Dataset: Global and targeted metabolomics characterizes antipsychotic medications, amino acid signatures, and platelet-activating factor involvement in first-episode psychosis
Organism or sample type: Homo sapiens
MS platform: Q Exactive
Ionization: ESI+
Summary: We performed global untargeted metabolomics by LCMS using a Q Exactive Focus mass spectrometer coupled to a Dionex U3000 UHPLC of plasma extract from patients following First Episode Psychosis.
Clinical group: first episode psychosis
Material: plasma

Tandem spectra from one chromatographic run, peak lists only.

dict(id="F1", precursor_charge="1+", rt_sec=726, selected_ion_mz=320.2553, mass_to_charge=[320.2557, 56.9651, 91.9247, 179.8522, 75.0599], intensity=[100, 12, 3, 2, 2])

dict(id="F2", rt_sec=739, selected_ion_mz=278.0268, mass_to_charge=[56.9651, 250.0058, 231.9951, 236.0725, 73.9914, 255.0119, 74.9752, 273.0190, 211.0645, 93.0703, 260.2920, 237.0737], intensity=[100, 59, 52, 20, 12, 6, 4, 4, 3, 3, 3, 3])

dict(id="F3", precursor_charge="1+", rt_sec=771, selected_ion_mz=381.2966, mass_to_charge=[381.2968, 184.0733, 60.9579, 98.9842, 285.0878, 79.9620, 291.7220], intensity=[100, 10, 3, 3, 3, 3, 3])

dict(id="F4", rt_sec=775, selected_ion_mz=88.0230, mass_to_charge=[70.0652, 54.9378, 70.9417, 88.0214], intensity=[100, 21, 21, 20])

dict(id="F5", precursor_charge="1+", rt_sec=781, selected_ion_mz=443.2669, mass_to_charge=[56.9651, 443.2671, 341.2357, 359.2473, 71.9519, 406.9705], intensity=[100, 54, 35, 26, 7, 4])

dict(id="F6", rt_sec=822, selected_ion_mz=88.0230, mass_to_charge=[70.0652, 71.9405, 88.0216, 53.9394, 70.9420, 54.9378, 62.0815], intensity=[100, 46, 38, 37, 24, 19, 16])

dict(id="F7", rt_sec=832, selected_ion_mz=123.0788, mass_to_charge=[56.9651, 79.0178, 88.0231, 82.0527, 91.9228, 95.0492, 79.0543, 55.9348], intensity=[100, 20, 17, 7, 5, 5, 4, 3])

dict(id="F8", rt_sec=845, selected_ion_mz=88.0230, mass_to_charge=[70.0652, 54.9377, 71.9403, 88.0215, 56.9652], intensity=[100, 33, 31, 23, 18])

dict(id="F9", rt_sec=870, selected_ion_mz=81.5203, mass_to_charge=[56.9651, 54.0341, 53.0025], intensity=[100, 13, 12])
